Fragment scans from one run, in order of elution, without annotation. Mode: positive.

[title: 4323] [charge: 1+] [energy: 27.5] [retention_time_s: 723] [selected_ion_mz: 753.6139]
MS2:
86.097;462
184.074;10000
$$$$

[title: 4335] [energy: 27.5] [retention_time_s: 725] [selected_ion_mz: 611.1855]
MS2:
64.049;865
65.989;1628
65.990;10000
73.048;2847
74.097;5972
91.058;6152
97.009;2223
99.903;1102
109.980;870
128.954;1451
133.105;1693
167.056;2725
239.095;5220
240.096;2681
285.010;3186
286.011;2347
294.223;1025
299.063;3469
300.062;2234
304.022;1027
345.067;1277
355.071;5874
356.071;8726
374.083;1420
415.127;1877
416.038;1667
416.129;2717
419.995;1282
591.321;1121
$$$$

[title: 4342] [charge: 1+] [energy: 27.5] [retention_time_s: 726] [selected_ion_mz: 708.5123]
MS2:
232.909;718
300.896;1376
368.884;676
439.204;1382
495.267;10000
551.330;9644
555.325;705
607.392;5410
611.387;562
663.455;1190
667.449;862
$$$$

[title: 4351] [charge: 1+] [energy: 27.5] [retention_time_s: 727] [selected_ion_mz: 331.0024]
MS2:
80.949;444
98.985;10000
159.042;2423
174.993;701
176.990;1076
$$$$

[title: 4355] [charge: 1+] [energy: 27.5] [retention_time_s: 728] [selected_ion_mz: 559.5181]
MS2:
97.008;51
559.519;10000
$$$$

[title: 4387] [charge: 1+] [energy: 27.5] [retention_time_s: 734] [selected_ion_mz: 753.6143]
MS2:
86.097;406
184.074;10000
$$$$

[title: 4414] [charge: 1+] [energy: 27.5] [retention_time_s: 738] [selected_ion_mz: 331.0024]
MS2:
80.949;428
98.985;10000
159.042;2267
174.993;773
176.990;1171
$$$$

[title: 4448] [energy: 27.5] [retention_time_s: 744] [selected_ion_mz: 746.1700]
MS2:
91.058;467
184.074;10000
$$$$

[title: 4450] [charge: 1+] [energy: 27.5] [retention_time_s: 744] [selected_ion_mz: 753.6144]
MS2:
86.097;460
184.074;10000
$$$$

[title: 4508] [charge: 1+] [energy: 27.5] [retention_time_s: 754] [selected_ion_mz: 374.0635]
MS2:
63.020;864
66.072;10000
90.977;957
95.039;928
97.008;3452
98.985;3142
102.128;997
137.145;987
174.993;3352
202.974;949
213.185;1400
252.998;1786
254.745;1036
306.854;1011
352.144;991
$$$$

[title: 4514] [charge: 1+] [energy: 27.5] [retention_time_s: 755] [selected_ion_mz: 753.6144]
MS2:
86.097;464
184.074;10000
$$$$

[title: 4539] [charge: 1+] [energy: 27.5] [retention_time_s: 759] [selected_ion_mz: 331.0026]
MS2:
65.929;1209
80.949;483
98.985;10000
159.042;2361
174.992;729
176.990;1268
$$$$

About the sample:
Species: Homo sapiens
Acquired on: Thermo Q Exactive Orbitrap
Preparation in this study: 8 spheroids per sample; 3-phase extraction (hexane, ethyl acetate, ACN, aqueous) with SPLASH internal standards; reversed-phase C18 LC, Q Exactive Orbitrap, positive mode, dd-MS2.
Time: day 0
Treatment: adipogenic differentiation cocktail
Method: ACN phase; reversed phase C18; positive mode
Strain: TERT-hWA
Material: Adipocyte spheroids
Extract: ACN phase
Study: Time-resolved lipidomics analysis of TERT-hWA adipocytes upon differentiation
